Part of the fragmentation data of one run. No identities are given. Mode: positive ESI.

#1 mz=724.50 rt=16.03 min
strong (>30%): 184.0728 703.5731 704.5792
medium (5-30%): 336.6981 409.1558 425.1436 701.3836 701.5400 703.3381 704.3474 704.4824 705.5683 706.4390 717.3702

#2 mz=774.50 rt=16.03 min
strong (>30%): 112.8941 184.0740 409.1588 425.1356 758.2272 758.5620 759.2154 760.2245 760.5924 762.5894 765.3860 767.3279 768.5476 770.4604

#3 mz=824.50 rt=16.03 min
strong (>30%): 425.1342 806.5587
medium (5-30%): 184.0720 426.1345 427.1324 801.3556 806.6470 807.5687 809.4401 810.6009 811.4458 814.4822 816.4843 822.4309

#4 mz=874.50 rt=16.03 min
strong (>30%): 112.8962 425.1407 429.2336 556.2893 652.5002 669.4510 676.4002 678.3917 698.4382 722.4096 853.3158 862.4321 862.5897 869.4510

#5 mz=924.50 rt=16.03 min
strong (>30%): 532.2795 688.3236 692.3708 754.3395 774.3289 808.3083 901.3647 903.5333 904.5994 905.4839 906.2801 911.3656 915.4103 919.4924

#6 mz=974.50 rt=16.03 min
strong (>30%): 416.2181 692.3870 694.3841 782.3223 840.2642 904.1841 951.4545 953.4329 959.3403 960.1725 965.5426 969.3248 969.5357 970.1804

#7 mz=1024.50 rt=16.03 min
strong (>30%): 416.2211 824.2818 930.2020 1004.0759 1006.1562 1008.5826 1008.8024 1010.0632 1013.6120 1019.3517 1020.2345 1020.2892 1020.4728 1022.0802

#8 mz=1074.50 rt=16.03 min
strong (>30%): 942.1883 958.1553 1050.7078 1051.2659 1051.4421 1054.3264 1056.1686 1057.4403 1059.1677 1059.7928 1065.4014 1066.8754 1069.9552 1072.8240

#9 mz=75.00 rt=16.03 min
strong (>30%): 59.0485
medium (5-30%): 53.0011 53.0387 56.0469 60.0471 60.0789 61.0285 69.0437 70.0655 72.0782
weak (<5%): 51.0234 57.0560 58.0281 58.0603

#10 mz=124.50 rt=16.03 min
strong (>30%): 58.0663 59.0503 118.0883
medium (5-30%): 59.0738 65.0393 70.0663 72.0817 73.0666 77.0388 80.0498 91.0554 119.0857 121.0354 121.0887

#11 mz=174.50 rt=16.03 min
strong (>30%): 135.0439 149.0234 158.1551 162.1168 163.0408
medium (5-30%): 105.0706 107.0476 107.0769 112.8930 120.0836 133.0660 135.1086 158.1000 170.0925

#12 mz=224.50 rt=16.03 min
strong (>30%): 93.0694 149.0231 165.0560 205.1589 220.1781
medium (5-30%): 77.0377 109.1002 129.0673 140.9995 159.0653 161.0976 207.1624 214.2538 219.1750

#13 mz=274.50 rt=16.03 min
strong (>30%): 149.0221
medium (5-30%): 106.0852 121.0265 150.0243 255.2114 256.2985
weak (<5%): 57.0690 81.0696 112.8944 119.0479 201.0477 205.0837 227.2012 259.2045

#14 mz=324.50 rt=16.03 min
strong (>30%): 279.2330 301.2167 302.3094 314.3455 317.2520 320.2967
medium (5-30%): 112.8962 147.1177 255.2125 284.2977 310.2411 312.3305 313.3248 317.1179

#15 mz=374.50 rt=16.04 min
strong (>30%): 119.0500 355.2657 356.2692
medium (5-30%): 105.0704 133.0939 149.0239 249.1857 262.2194 267.1246 353.2089 362.3247 365.2829 367.2376 370.2971

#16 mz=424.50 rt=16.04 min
strong (>30%): 119.0487 119.0850 267.1238 355.2609 356.2689 397.3095 398.3142 409.1656 415.3232
medium (5-30%): 373.2743 387.1806 405.2093 410.1700 415.2061

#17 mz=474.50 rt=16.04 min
strong (>30%): 184.0720 445.1149 453.1580
medium (5-30%): 104.1060 207.0322 221.0838 341.0155 369.1233 429.0865 454.1634 454.3307 455.3155 471.2845 472.2756

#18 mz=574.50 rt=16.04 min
strong (>30%): 556.2809 557.2943
medium (5-30%): 104.1076 497.2063 535.2168 551.2195 552.3977 558.2840 562.3303 563.3367 564.2528 565.3356 570.4067 571.2783

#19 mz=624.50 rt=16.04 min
strong (>30%): 355.0703 610.1910 611.1896 612.1821
medium (5-30%): 221.0860 266.9997 281.0558 356.0726 357.0700 371.1036 613.1881 614.1733 619.3867 620.3666

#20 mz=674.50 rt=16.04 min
strong (>30%): 221.0842 341.0167 355.0699 409.1618 429.0872 430.0808 431.0900 651.1956 654.3057 660.4601 661.4465
medium (5-30%): 336.6895 651.3797 664.3379

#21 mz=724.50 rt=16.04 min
strong (>30%): 184.0720 703.5673 704.5719
medium (5-30%): 409.1581 425.1311 429.2337 701.4073 703.3337 704.4703 705.5726 709.5195 713.3010 716.3621 719.1277

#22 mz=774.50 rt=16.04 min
strong (>30%): 184.0741 409.1658 425.1299 752.5422 756.5482 758.2200 758.5582 759.2162 760.2114 760.5872 761.5770 767.5077 769.4364 772.4312

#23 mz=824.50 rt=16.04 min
strong (>30%): 425.1350 806.5563 807.5787
medium (5-30%): 184.0726 413.2555 426.1437 427.1408 437.1822 805.2697 808.5645 810.5846 815.4149 817.4335 822.4960

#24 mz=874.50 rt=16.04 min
strong (>30%): 416.2094 425.1422 429.2458 470.5744 600.4830 613.4819 851.5317 857.5163 861.5555 862.3479 862.4659 865.5168 866.5184 872.4757

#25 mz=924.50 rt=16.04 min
strong (>30%): 558.4866 690.3761 692.3812 694.3675 766.3044 768.3060 770.3185 808.2978 900.9226 907.4365 913.0114 916.2958 916.5138 922.0201

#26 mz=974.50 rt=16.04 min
strong (>30%): 486.5646 532.2902 676.4030 696.3998 904.1913 916.1774 922.1711 951.4553 954.1677 958.4707 958.7703 960.1517 964.5137 965.5314

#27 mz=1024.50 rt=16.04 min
strong (>30%): 112.8938 248.1284 416.2123 676.3721 712.3423 940.1717 958.1426 970.1841 1003.5282 1008.4489 1019.5845 1020.0703 1021.3994 1022.6248

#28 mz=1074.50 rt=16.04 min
strong (>30%): 416.2170 556.2663 1057.3722 1057.6294 1057.8866 1058.6509 1061.1503 1061.5569 1062.5685 1066.0092 1068.2834 1069.5763 1070.7126 1071.1564

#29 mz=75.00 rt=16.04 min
strong (>30%): 59.0486
medium (5-30%): 53.0004 55.0526 58.0517 58.8767 60.0535 61.0340 69.0434 72.0808
weak (<5%): 50.0172 53.0363 57.0330 60.0808 68.0451

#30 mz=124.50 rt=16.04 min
strong (>30%): 58.0642 59.0709 118.0852
medium (5-30%): 55.0535 59.0483 65.0372 66.0379 72.0789 77.0375 91.0537 108.0801 114.0914 121.0307 122.0920

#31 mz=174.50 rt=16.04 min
strong (>30%): 135.0432 149.0236 158.1546
medium (5-30%): 84.9613 93.0642 105.0681 107.0488 115.0540 133.0629 135.1052 158.0948 163.0400 163.1257 170.0999

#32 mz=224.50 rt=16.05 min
strong (>30%): 129.0685 149.0217 159.0630 165.0533 205.1597
medium (5-30%): 77.0377 93.0673 140.9992 195.0943 207.1557 217.1051 219.1758 220.1813 222.1152

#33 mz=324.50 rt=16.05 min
strong (>30%): 279.2303 301.2133 302.3042 312.3221 314.3416 317.2451 320.2928
medium (5-30%): 112.8966 255.2092 284.2927 303.3072 317.1127 318.2477 321.2949

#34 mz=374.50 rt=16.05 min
strong (>30%): 355.2639
medium (5-30%): 105.0703 119.0498 133.1009 149.0233 267.1221 353.2087 356.2688 362.3228 365.1628 365.2802 366.2827 370.2960 371.3093

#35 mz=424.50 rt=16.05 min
strong (>30%): 119.0484 267.1245 355.2620 397.3106 398.3140 409.1662 415.3209
medium (5-30%): 268.1277 373.2777 379.2992 387.1844 410.1664 413.2626 415.2156

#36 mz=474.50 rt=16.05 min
strong (>30%): 184.0740 453.1717
medium (5-30%): 104.1068 147.0655 221.0862 341.0200 342.0159 369.1245 429.0920 445.1242 446.1327 454.3320 471.2931 472.2859

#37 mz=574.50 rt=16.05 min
strong (>30%): 556.2782
medium (5-30%): 425.1315 497.2117 550.6182 551.3402 553.2449 557.2849 558.2915 561.3488 562.3380 563.3412 567.2661 567.3386 571.3428

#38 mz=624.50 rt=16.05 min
strong (>30%): 355.0678 610.1810 611.1832 612.1776
medium (5-30%): 221.0839 266.9959 281.0527 356.0722 357.0675 556.2706 613.1802 614.3483 616.4233 617.4387

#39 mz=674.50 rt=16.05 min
strong (>30%): 341.0060 355.0669 409.1515 429.0815 429.2580 431.0780 468.5693 653.3836 657.3110 659.2720 660.4471 663.2938 668.4435 672.2369

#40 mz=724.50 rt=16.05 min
strong (>30%): 184.0727 703.5728 704.5786
medium (5-30%): 682.4562 702.3571 703.3722 704.4050 704.4840 705.5682 708.4348 710.4200 713.3367 717.3431 720.4869

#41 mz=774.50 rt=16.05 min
strong (>30%): 184.0742 409.1632 410.1571 756.5505 758.2196 759.2158 760.5952 761.2283 769.4444
medium (5-30%): 425.1370 758.5700 762.3917 770.4243 772.4123

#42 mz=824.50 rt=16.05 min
strong (>30%): 425.1336 806.5665
medium (5-30%): 184.0725 426.1399 427.1323 514.5622 806.4481 807.5641 810.5881 811.2988 811.6100 813.4639 821.5115 822.4549

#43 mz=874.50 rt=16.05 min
strong (>30%): 425.1411 429.2390 604.4924 676.4226 712.3455 712.4818 734.3519 851.5050 854.3832 857.3384 857.4745 860.4556 861.4750 868.4900

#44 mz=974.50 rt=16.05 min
strong (>30%): 416.2139 696.3738 900.2014 955.1674 957.5740 958.1822 959.0173 959.3104 959.5135 960.1722 965.5390 968.4680 971.0684 971.3105

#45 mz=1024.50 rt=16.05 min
strong (>30%): 416.2145 828.2728 888.2825 972.1348 974.0935 1001.6290 1003.7405 1006.6647 1006.9246 1008.6282 1009.2742 1014.5481 1016.0921 1019.5742

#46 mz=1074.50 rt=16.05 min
strong (>30%): 248.1239 544.2910 942.1841 978.1046 1008.1043 1053.5138 1053.7374 1057.5834 1058.4608 1061.3549 1062.1056 1062.5968 1063.4240 1066.2811

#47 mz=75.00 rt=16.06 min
strong (>30%): 59.0499
medium (5-30%): 53.0031 60.0533 60.0810 61.0343 69.0457 70.0635
weak (<5%): 54.0040 71.0702 72.0813

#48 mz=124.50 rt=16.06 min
strong (>30%): 58.0645 59.0481 118.0849
medium (5-30%): 59.0723 65.0378 72.0807 73.0651 91.0526 100.0777 109.0095 114.0899 117.0647 121.0320 122.0946

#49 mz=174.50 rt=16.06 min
strong (>30%): 135.0426 149.0217 158.1533 163.0406
medium (5-30%): 73.0634 89.0650 105.0680 117.0628 135.1086 152.1449 158.0958 162.1068 171.0888 171.1460

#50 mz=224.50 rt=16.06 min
strong (>30%): 149.0240 165.0549 205.1589
medium (5-30%): 91.0535 93.0698 111.1191 141.0012 151.1104 159.0657 214.2549 217.1089 219.1763 220.1834 222.1128

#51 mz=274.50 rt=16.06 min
strong (>30%): 149.0244
medium (5-30%): 150.0286 205.0883 255.2143 256.3010
weak (<5%): 57.0708 106.0882 119.0513 121.0287 147.1191 173.1331 201.0481 227.2023 270.2787

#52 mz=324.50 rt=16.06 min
strong (>30%): 301.2162 302.3076 312.3273 314.3417 317.2491 320.2950
medium (5-30%): 112.8942 114.8920 255.2117 279.2320 284.2974 302.2242 303.3111 318.2505

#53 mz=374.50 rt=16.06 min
strong (>30%): 119.0489 149.0222 353.2071 355.2614 356.2620
medium (5-30%): 133.1000 267.1233 351.1981 354.2281 358.2822 362.3248 365.2774 370.2985 372.2336

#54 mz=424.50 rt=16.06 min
strong (>30%): 119.0488 185.1173 267.1209 355.2643 373.2726 397.3096 409.1625 413.2769 415.3181
medium (5-30%): 356.2687 387.1800 398.3092 409.3306 410.1672

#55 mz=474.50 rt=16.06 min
strong (>30%): 184.0736 341.0159 445.1216 454.3318
medium (5-30%): 104.1059 112.8954 147.0678 221.0862 281.0553 342.0212 429.0890 446.1285 453.1717 471.2868

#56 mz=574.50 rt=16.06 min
strong (>30%): 556.2780
medium (5-30%): 104.1056 497.2055 551.3057 553.3909 555.2887 557.2825 558.2815 561.3111 562.3285 563.3588 564.3245 570.2944 572.3964

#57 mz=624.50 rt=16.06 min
strong (>30%): 355.0692 610.1810 611.1785 612.1771
medium (5-30%): 221.0841 266.9976 281.0512 356.0688 357.0693 609.2949 613.1800 614.1809 616.4248 617.4228

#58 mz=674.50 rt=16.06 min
strong (>30%): 112.8939 341.0187 355.0704 409.1578 429.0880 430.0923 651.3383 657.0223 659.3367 660.4596 661.4219 662.4439 663.3764 671.3030

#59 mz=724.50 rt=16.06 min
strong (>30%): 184.0732 703.5789 704.5820
medium (5-30%): 409.1594 413.2680 425.1423 683.4506 704.4963 705.4769 705.5814 707.1431 715.3524 716.4395 720.4672

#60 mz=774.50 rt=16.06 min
strong (>30%): 184.0748 409.1652 410.1704 752.4326 758.2147 759.2315 760.2137 760.5916 761.4045 761.5933 765.3758 768.5679 769.3046 769.4656

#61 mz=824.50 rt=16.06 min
strong (>30%): 425.1368
medium (5-30%): 184.0748 426.1415 634.4830 785.4363 806.5823 807.5759 808.5659 816.3803 818.5048 819.3664 819.5023 822.4039 822.5493

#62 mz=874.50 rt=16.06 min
strong (>30%): 425.1407 618.4627 652.5270 662.4415 668.4803 850.4902 857.5057 860.2635 861.5327 863.4103 870.4832 871.3917 871.5319 872.4829

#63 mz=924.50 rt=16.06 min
strong (>30%): 532.2795 556.2856 674.4088 690.3830 692.3678 752.3349 812.3182 906.2747 907.4348 908.4080 909.3453 918.4615 921.4437 922.0034

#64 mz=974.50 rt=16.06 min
strong (>30%): 112.8991 556.2878 680.3898 696.3812 702.3478 856.2203 914.2080 926.4092 941.1764 954.1394 956.1448 960.5107 961.4918 972.1213

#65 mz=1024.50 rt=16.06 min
strong (>30%): 416.2224 556.2684 702.3268 740.3195 974.1391 1005.4479 1007.1414 1009.4597 1009.5826 1010.0496 1013.0029 1015.1255 1017.3633 1018.5818

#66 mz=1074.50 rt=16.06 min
strong (>30%): 556.2670 978.1456 1052.6201 1056.2018 1056.6877 1057.4657 1057.8925 1060.4148 1060.5129 1061.2577 1062.5881 1071.4984 1072.4803
medium (5-30%): 660.4004

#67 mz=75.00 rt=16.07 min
strong (>30%): 59.0487
medium (5-30%): 53.0021 58.0316 60.0489 60.0806 61.0271 69.0442 70.0658 72.0786
weak (<5%): 55.0527 61.0402 70.0446 71.0731 72.0461

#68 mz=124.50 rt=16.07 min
strong (>30%): 58.0648 118.0842
medium (5-30%): 55.0526 59.0476 59.0713 65.0367 73.0653 77.0367 91.0515 93.0327 115.0541 121.0271 122.0659 122.0913

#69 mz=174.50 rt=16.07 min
strong (>30%): 135.0451 149.0232 158.1546
medium (5-30%): 57.0699 73.0662 84.9602 91.0550 115.0551 121.0293 133.0659 135.1034 147.0859 161.0954 162.1131

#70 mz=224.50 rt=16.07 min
strong (>30%): 149.0216 159.0673 165.0578 173.0919 177.0553 205.1590 217.1097 219.1721 220.1827
medium (5-30%): 77.0392 93.0695 95.0852 121.0256 214.2557

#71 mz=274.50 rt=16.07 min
strong (>30%): 149.0236
medium (5-30%): 150.0259 205.0871 255.2093 256.2980
weak (<5%): 57.0704 119.0492 121.0291 133.1002 147.1172 173.1322 201.0496 227.2046 258.2787

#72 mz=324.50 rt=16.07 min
strong (>30%): 255.2104 301.2133 302.3051 312.3274 314.3401 317.2482 320.2930
medium (5-30%): 147.1164 279.2327 284.2930 302.2178 317.1194 318.2519 321.2986

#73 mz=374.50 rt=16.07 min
strong (>30%): 119.0473 149.0217 355.2634
medium (5-30%): 105.0692 112.8944 121.0990 133.0974 135.1115 338.2621 353.2012 355.0604 356.2675 362.3248 370.2899

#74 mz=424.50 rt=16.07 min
strong (>30%): 119.0491 267.1204 355.2649 397.3092 409.1597 410.1646 415.3180
medium (5-30%): 119.0847 356.2654 373.2754 387.1772 413.2664 415.2079 420.2578

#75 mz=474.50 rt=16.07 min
strong (>30%): 184.0733 445.1176 453.1608 454.3234 471.2909
medium (5-30%): 104.1050 127.0739 221.0832 341.0167 369.1243 429.0817 447.1194 455.3245 472.2787

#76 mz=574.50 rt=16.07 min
strong (>30%): 556.2755 557.2859
medium (5-30%): 104.1058 497.2039 505.2251 552.2515 552.3875 553.2568 559.2899 563.3289 566.3196 567.2861 572.2912 572.3937

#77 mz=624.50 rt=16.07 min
strong (>30%): 355.0691 610.1819 611.1867 612.1801
medium (5-30%): 221.0865 281.0522 356.0720 357.0701 556.2712 609.3890 613.1896 614.1760 616.3179 617.4184

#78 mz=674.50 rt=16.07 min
strong (>30%): 341.0172 355.0677 409.1653 429.0898 430.0894 652.2925 654.4006 657.3452 660.3568 661.4583 663.3887 670.3771 672.3856
medium (5-30%): 666.3680

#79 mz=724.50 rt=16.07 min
strong (>30%): 184.0756 703.5748 704.5734
medium (5-30%): 409.1643 425.1299 429.2484 682.4569 683.4557 700.4267 704.4840 705.5933 709.3727 716.4171 719.2189

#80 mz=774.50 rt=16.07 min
strong (>30%): 184.0725 281.0460 409.1595 758.2232 759.2266 760.2369 760.5839 761.2189 761.5814 762.2355 765.3994 768.5150 769.4229
medium (5-30%): 410.1844

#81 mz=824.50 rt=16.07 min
strong (>30%): 425.1346 806.5758
medium (5-30%): 184.0731 409.1565 426.1331 612.5117 802.5149 807.5623 808.5720 810.5831 815.3773 816.4327 818.5164 822.5222

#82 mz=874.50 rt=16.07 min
strong (>30%): 532.2761 660.4193 674.4199 676.4154 678.3941 792.3321 851.4954 863.3934 864.4009 867.3680 871.5006
medium (5-30%): 546.4883 852.2867 864.0356

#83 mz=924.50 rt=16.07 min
strong (>30%): 416.2136 556.2748 690.4227 692.3821 694.3721 702.3611 706.3369 750.3237 903.4880 906.4883 907.4395 909.4373 910.5840 922.0090

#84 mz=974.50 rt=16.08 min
strong (>30%): 112.8961 470.5742 696.3603 828.2903 902.2039 916.1818 952.5471 955.2658 958.1360 959.4586 960.1530 964.1655 969.2764 972.1431

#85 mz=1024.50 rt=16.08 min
strong (>30%): 416.2124 660.4297 993.4460 1002.4410 1003.5189 1004.0334 1004.5804 1006.0615 1008.4773 1009.0918 1009.5559 1010.1553 1010.4740 1013.1378

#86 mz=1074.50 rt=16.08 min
strong (>30%): 112.8950 416.2083 978.1049 1026.1157 1051.5244 1052.3497 1052.5027 1058.1665 1059.3080 1062.5786 1063.0402 1071.0748 1072.5068 1072.8149

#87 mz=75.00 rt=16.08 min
strong (>30%): 59.0492
medium (5-30%): 53.0007 60.0498 60.0785 61.0309 65.0386 69.0438 70.0639 72.0804
weak (<5%): 53.0353 55.0533 56.0476 58.8755 61.0794

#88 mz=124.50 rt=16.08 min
strong (>30%): 58.0656 118.0865
medium (5-30%): 55.0539 59.0503 59.0739 65.0385 72.0814 73.0658 91.0553 109.0105 120.0884 121.0311 121.0891 122.0950

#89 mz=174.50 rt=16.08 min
strong (>30%): 73.0641 135.0459 149.0239 158.1556
medium (5-30%): 65.0398 91.0554 93.0610 105.0708 107.0506 128.0641 162.1116 163.0385 163.1421 170.0960

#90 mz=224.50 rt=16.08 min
strong (>30%): 149.0232 159.0653 165.0564 205.1576 214.2537 217.1141 220.1877 222.1145
medium (5-30%): 121.0649 140.9997 177.0577 179.0905 207.1698 209.1539

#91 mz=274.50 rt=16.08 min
strong (>30%): 149.0218
medium (5-30%): 150.0257 205.0870 255.2092 256.2968
weak (<5%): 57.0692 112.8941 119.0472 121.0270 201.0439 227.1987 239.1508 251.1657 270.2812

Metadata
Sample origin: Homo sapiens
Acquired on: TripleTOF 5600+
Run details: clinical group: NASH without carcinoma; material: serum; method: SWATH positive mode
Dataset: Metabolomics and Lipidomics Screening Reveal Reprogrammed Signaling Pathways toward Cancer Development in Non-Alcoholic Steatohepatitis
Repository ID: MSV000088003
